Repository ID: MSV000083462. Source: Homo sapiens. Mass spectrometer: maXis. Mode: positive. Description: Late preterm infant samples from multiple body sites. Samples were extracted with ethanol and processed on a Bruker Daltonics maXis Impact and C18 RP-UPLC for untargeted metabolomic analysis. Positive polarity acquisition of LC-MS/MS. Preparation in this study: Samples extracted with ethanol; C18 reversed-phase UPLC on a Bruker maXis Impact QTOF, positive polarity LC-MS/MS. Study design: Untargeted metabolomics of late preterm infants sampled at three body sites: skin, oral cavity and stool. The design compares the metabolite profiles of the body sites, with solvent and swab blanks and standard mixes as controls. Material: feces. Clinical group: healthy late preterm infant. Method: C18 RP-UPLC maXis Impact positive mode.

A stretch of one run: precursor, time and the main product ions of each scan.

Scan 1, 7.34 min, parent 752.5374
751.533;999  752.537;388

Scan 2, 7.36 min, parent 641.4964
133.088;999  89.062;598  177.116;407  85.104;172
183.215;104  221.142;96  117.094;70  71.089;67
639.417;64  134.093;63

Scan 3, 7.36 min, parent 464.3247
89.062;999  133.088;994  177.115;439  85.104;327
333.194;173  289.168;144  283.181;96  377.223;91
71.088;90  239.155;85

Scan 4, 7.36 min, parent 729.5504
133.089;999  177.116;523  89.062;502  183.214;171
85.104;117  221.142;109  175.099;77  87.047;71
134.092;63  117.094;62

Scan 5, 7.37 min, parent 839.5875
839.588;999  133.089;12  837.573;7  835.635;6
836.639;6  177.115;6

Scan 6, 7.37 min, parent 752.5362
751.534;999  752.537;382

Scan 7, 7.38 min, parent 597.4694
133.089;999  89.062;839  177.116;435  85.104;185
71.089;99  221.144;84  183.214;83  134.093;75
117.093;63  113.136;62

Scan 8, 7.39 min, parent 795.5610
795.561;999  133.089;6

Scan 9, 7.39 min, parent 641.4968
133.089;999  89.063;667  177.117;431  183.214;137
85.104;124  117.093;72  134.092;69  406.268;68
127.151;68  87.046;68

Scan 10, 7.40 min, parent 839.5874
839.588;999  133.089;12  177.116;8  89.063;7
836.641;5

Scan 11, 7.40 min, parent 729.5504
133.089;999  89.062;589  177.116;449  183.214;171
221.143;106  117.094;102  85.105;100  134.092;92
271.267;72  127.151;71

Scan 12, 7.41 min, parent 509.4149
133.089;999  89.062;843  177.116;366  85.104;260
71.088;95  134.094;87  283.180;79  340.229;71
239.155;71  117.095;69

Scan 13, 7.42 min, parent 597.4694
133.089;999  89.062;657  177.116;419  85.104;122
183.215;102  415.262;85  362.239;84  134.093;74
221.143;72  340.227;70

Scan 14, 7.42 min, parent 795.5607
795.561;999  133.089;7

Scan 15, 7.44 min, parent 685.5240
133.089;999  89.063;615  177.116;456  183.214;168
85.104;148  221.143;93  127.151;83  113.135;74
131.073;72  117.093;70

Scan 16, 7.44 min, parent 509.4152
133.089;999  89.063;806  177.116;389  85.104;222
296.199;157  327.208;116  71.089;98  183.215;84
283.181;73  340.228;72

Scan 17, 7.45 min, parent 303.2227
89.026;999  145.089;256  71.017;189  99.010;60

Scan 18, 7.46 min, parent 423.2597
180.993;999  152.998;436  162.983;334  199.004;170
134.987;97  237.057;48  181.997;45

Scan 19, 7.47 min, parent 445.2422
443.344;999  445.242;160  389.179;75  315.104;55
179.072;49

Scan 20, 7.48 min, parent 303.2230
89.026;999  71.016;395  145.090;217  99.012;83
90.029;52

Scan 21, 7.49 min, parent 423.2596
180.993;999  152.998;474  162.983;356  199.004;163
134.987;115  181.997;43  237.057;40

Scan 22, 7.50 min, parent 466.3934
89.063;999  133.089;819  180.993;798  252.172;423
177.116;280  85.104;252  199.004;243  152.999;212
162.982;167  71.089;128

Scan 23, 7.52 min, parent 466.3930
89.062;999  133.089;901  180.993;493  177.116;321
252.171;289  85.104;249  283.181;163  71.089;126
162.983;116  152.996;112

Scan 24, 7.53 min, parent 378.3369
89.063;999  133.089;707  195.127;306  85.103;273
177.115;141  151.100;101  71.090;89  90.068;74
196.129;62  86.109;54

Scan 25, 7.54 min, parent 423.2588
180.993;999  152.998;505  162.982;370  199.004;153
134.987;101  89.063;49  237.057;45

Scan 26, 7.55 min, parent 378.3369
89.063;999  133.089;648  195.127;268  85.103;198
71.089;189  177.116;111  107.073;87  90.066;79
151.100;78  196.132;57

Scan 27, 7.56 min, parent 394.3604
195.126;999  89.062;967  133.089;870  85.104;322
151.099;286  71.090;182  107.074;131  377.331;124
177.116;116  277.101;87

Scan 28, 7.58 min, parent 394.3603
89.062;999  133.089;913  195.126;850  85.105;398
177.115;274  71.089;241  151.101;139  377.332;138
107.074;92  147.123;86

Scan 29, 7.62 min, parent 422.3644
180.993;999  152.998;605  89.062;489  162.982;449
133.089;416  199.002;193  134.987;127  239.153;124
85.104;98  177.117;89

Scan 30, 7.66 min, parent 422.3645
180.993;999  89.062;546  152.997;436  133.088;412
162.982;382  199.004;180  239.154;124  85.104;113
177.114;109  134.985;84

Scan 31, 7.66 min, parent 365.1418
365.142;999  362.237;173  251.084;158  207.057;124
277.099;85  362.738;84  252.090;62  233.073;60
105.036;58  271.133;50

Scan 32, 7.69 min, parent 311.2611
149.062;999  105.035;414  311.263;110

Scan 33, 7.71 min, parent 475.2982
187.027;999  169.015;840  141.021;723  159.032;616
123.009;275  215.022;228  197.011;141  188.030;89
170.019;87  271.086;76

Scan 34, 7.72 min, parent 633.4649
633.465;999  630.250;131  631.254;51  261.113;26
410.134;23  409.134;20  631.443;15  508.209;13
262.116;12  337.109;8

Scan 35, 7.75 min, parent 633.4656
633.466;999  630.250;194  631.252;55  261.115;40
410.136;36  262.117;31  631.444;26  409.129;21
508.211;21  337.112;16

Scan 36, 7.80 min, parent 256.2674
256.267;999  102.094;101  88.079;48  74.063;24
93.071;22

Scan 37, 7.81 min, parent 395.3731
159.120;999  145.103;944  147.119;572  395.374;569
95.087;352  133.102;309  131.089;307  157.104;296
81.074;292  109.104;252

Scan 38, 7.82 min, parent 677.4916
677.491;999  365.141;427  337.110;197  366.144;77
338.113;44

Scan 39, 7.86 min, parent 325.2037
186.224;999  325.205;226  187.227;131  184.205;119
135.117;48  197.015;40

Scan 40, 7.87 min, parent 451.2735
451.273;999  395.213;103  133.088;47  205.160;42
233.156;28  229.160;22  239.155;19  89.062;18
149.063;18  448.311;15

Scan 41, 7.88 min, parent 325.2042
186.224;999  325.204;364  184.207;147  187.227;143
215.027;63  251.082;59  323.190;46  197.014;45

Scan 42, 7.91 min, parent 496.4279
133.089;999  89.063;799  494.571;329  177.113;302
439.202;263  334.109;257  85.105;253  479.397;225
195.131;168  154.089;155

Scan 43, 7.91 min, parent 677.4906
677.492;999  365.141;865  337.109;404  366.144;152
338.113;79

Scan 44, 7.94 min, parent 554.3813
554.379;999  551.376;70  551.870;40  552.384;24
331.215;22  117.094;19  133.089;16  327.214;16
87.045;15  487.333;14

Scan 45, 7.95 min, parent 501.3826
501.383;999  499.382;107  334.101;26  87.048;17
149.064;12  498.361;11  261.115;10  499.280;8
142.089;7

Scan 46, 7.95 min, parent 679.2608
365.141;999  337.110;521  677.490;459  366.145;216
338.114;96

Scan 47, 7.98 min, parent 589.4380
411.368;999  589.437;757  412.371;242  429.379;43

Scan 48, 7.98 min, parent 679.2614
365.141;999  337.109;433  677.492;350  366.144;244
338.112;101

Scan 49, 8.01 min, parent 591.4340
411.368;999  589.437;585  412.371;300  591.441;54
413.372;52

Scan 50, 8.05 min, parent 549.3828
549.384;999  546.414;186  337.109;104  547.411;41
338.113;27  115.079;19  233.082;16  547.332;14
89.062;10  233.056;10

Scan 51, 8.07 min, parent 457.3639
457.357;999  455.358;542  421.351;274  422.356;126
439.362;104  437.348;91  133.104;57  175.150;51
187.151;43  149.135;41

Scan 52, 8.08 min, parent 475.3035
363.176;999  307.113;930  251.050;777  308.116;179
364.182;168  419.241;124  252.054;117  472.336;69
473.343;45

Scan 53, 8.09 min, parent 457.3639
455.357;999  421.353;554  422.355;218  439.356;165
437.345;117  135.119;112  175.150;100  137.134;94
121.103;88  189.165;86

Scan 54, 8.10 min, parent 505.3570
505.356;999  502.386;569  503.389;194  503.347;46
337.168;28

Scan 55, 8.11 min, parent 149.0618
105.037;999  95.050;282  77.042;192  149.062;75
107.064;71  106.040;70

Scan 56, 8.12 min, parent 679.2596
365.141;999  337.108;464  366.144;216  338.110;102
677.489;52

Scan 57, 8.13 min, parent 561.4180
559.390;999  117.094;154  175.134;103  157.126;98
99.083;56  87.047;55  558.359;53  325.201;49
89.062;44  163.077;40

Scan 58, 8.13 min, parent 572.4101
337.108;999  117.094;694  261.111;603  365.140;367
175.134;361  569.409;268  133.088;259  233.178;256
505.342;227  569.363;222

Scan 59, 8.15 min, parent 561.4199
559.389;999  117.093;305  87.047;179  99.082;115
175.134;103  157.122;81  108.088;73  163.075;51
325.207;49  261.150;48

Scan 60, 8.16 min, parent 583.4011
583.401;999  580.389;36  580.899;22  117.095;19
447.305;18  563.388;15  581.382;15  133.087;14
267.158;14  337.109;13

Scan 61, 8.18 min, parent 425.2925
425.293;999  180.991;161  152.998;96  162.981;76
199.002;42  134.987;23  81.072;16

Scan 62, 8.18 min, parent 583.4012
583.402;999  175.136;28  580.885;28  558.027;23
117.094;22  580.386;21  389.252;21  337.104;17
447.303;17  563.374;17

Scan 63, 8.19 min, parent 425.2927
425.293;999  180.993;267  152.996;134  162.981;133
199.002;40  134.986;32

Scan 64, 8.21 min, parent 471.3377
471.335;999  251.050;382  363.180;327  307.110;308
188.072;295  159.093;125  469.352;84  189.077;55
146.061;53  205.097;50

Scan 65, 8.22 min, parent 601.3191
601.320;999  315.100;401  545.255;162  527.245;161
259.037;154  179.070;136  471.181;110  499.249;109
316.104;55  501.264;52

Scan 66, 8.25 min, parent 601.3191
601.319;999  315.100;367  545.256;166  527.244;154
259.037;139  179.070;119  499.249;103  471.182;92
316.104;46  546.258;46

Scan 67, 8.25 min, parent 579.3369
262.998;999  180.992;453  235.003;351  244.987;184
319.062;139  199.002;97  264.002;92  219.007;89
237.055;85  162.981;73

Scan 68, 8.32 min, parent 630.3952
630.390;999  401.290;130  628.439;95  445.318;91
323.092;80  627.442;80  89.062;69  411.144;67
597.855;63  357.274;57

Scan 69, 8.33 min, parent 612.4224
612.423;999  608.880;69  609.401;53  609.355;40
180.990;39  609.885;37  610.405;32  175.134;31
561.253;31  315.103;31

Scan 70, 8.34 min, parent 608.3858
608.380;999  215.131;104  323.091;98  401.293;96
85.104;91  605.330;83  169.029;79  117.093;77
533.376;77  125.003;75

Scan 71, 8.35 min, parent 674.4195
365.141;999  674.422;872  337.108;472  671.460;73
533.371;72  125.002;67  177.113;60  445.325;58
85.104;57  284.273;57

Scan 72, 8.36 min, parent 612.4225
612.422;999  609.337;71  609.394;42  608.879;35
610.345;25  180.992;21  117.093;21  609.925;20
133.088;19  175.133;18

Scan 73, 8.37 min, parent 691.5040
691.506;999  689.371;104  688.436;38  133.089;36
689.443;33  85.104;33  184.076;24  89.061;21
169.029;17  177.119;17

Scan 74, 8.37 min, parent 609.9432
608.377;999  445.314;147  175.135;130  607.419;122
389.256;106  209.058;92  180.994;86  117.092;82
283.260;79  489.347;79

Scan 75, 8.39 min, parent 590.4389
587.420;999  588.421;526  117.093;464  175.135;299
108.088;231  99.082;224  157.126;206  87.046;180
180.991;180  586.870;119

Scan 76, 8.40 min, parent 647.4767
337.108;999  647.477;540  338.112;96  644.405;52

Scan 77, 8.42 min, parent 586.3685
586.365;999  489.347;84  445.318;83  323.091;71
401.296;63  455.171;59  367.111;58  411.141;55
169.026;55  583.416;53

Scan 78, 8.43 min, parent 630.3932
630.393;999  627.420;124  489.345;93  628.419;78
621.431;75  533.373;67  455.174;66  411.142;64
577.396;61  169.026;56

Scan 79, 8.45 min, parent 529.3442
251.058;999  223.061;698  177.056;335  179.072;260
195.067;181  241.071;175  205.052;169  207.066;163
224.066;156  269.067;154

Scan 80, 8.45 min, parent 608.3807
608.378;999  125.001;96  533.371;88  489.348;81
383.280;79  133.087;78  577.399;76  151.018;73
445.315;65  411.146;64

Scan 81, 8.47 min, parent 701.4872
701.488;999  184.076;46  133.089;21  365.143;20
310.287;17  699.450;15  698.468;14  309.283;11
311.288;9  563.513;9

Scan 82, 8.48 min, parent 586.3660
586.362;999  583.392;173  489.351;143  367.117;131
125.003;128  445.318;111  411.142;107  401.292;89
323.088;88  584.390;81

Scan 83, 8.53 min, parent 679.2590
365.140;999  337.108;493  366.143;228  338.111;100

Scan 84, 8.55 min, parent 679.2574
365.140;999  337.107;422  366.143;195  338.112;95

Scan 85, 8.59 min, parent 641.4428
641.443;999  325.202;36  337.109;35  117.091;27
175.134;25  447.297;21  639.397;19  297.281;17
389.256;15  638.439;15

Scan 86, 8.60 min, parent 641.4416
641.442;999  337.107;39  325.200;36  117.093;26
447.300;17  389.256;15  637.909;13  313.203;13
563.382;12  505.338;11

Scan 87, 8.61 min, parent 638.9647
325.202;999  117.092;984  337.106;696  637.412;591
389.255;472  175.135;461  233.177;420  505.340;405
635.427;351  157.105;294

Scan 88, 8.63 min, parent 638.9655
325.200;999  337.106;886  175.137;882  117.092;609
637.402;582  447.299;534  389.255;508  635.423;504
636.432;454  505.337;363

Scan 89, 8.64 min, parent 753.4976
753.497;999  184.075;134  401.291;119  751.519;68
323.087;62  445.322;48  357.264;43  367.116;36
337.111;33  402.290;33

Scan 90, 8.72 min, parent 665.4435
665.442;999  357.264;163  663.470;120  662.492;117
365.138;70  401.292;67  313.234;64  523.484;64
279.062;56  663.380;50

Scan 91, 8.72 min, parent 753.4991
753.496;999  184.075;165  401.291;114  751.525;85
323.089;64  357.267;52  445.317;42  402.291;26
339.256;25  295.226;23

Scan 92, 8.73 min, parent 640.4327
640.435;999  325.203;189  637.400;163  337.107;147
637.897;82  638.398;77  115.076;65  133.088;55
338.110;52  85.105;38

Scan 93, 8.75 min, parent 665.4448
665.444;999  663.465;168  357.267;149  523.475;109
313.238;82  117.092;76  325.203;72  393.204;59
233.177;58  279.060;57

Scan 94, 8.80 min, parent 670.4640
670.463;999  117.093;29  389.256;28  667.520;27
667.458;24  175.133;19  313.201;15  563.385;15
186.126;14  505.344;13

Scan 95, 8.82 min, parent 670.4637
670.465;999  117.093;41  407.209;31  447.299;24
389.255;23  505.337;16  667.521;16  175.133;14
621.424;13  331.213;12

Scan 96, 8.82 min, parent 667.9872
665.445;999  666.446;410  357.265;276  117.092;238
175.135;197  389.255;193  563.382;177  447.296;170
505.338;154  621.425;131

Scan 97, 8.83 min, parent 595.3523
595.352;999  593.338;132  593.368;122  539.292;111
540.299;35  465.214;34  537.270;31  483.239;24
257.033;22  261.122;18

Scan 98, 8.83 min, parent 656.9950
117.093;999  175.134;656  389.253;572  505.339;483
447.297;479  621.424;431  563.383;397  115.078;340
313.203;257  233.177;250

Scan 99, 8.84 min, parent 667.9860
665.445;999  666.449;377  175.135;274  117.093;231
357.264;154  389.254;130  407.207;125  505.339;113
447.296;110  331.212;106

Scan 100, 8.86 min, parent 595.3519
595.351;999  593.337;623  537.274;97  463.197;72
539.286;65  367.117;64  337.104;52  592.414;52
199.135;50  593.447;49
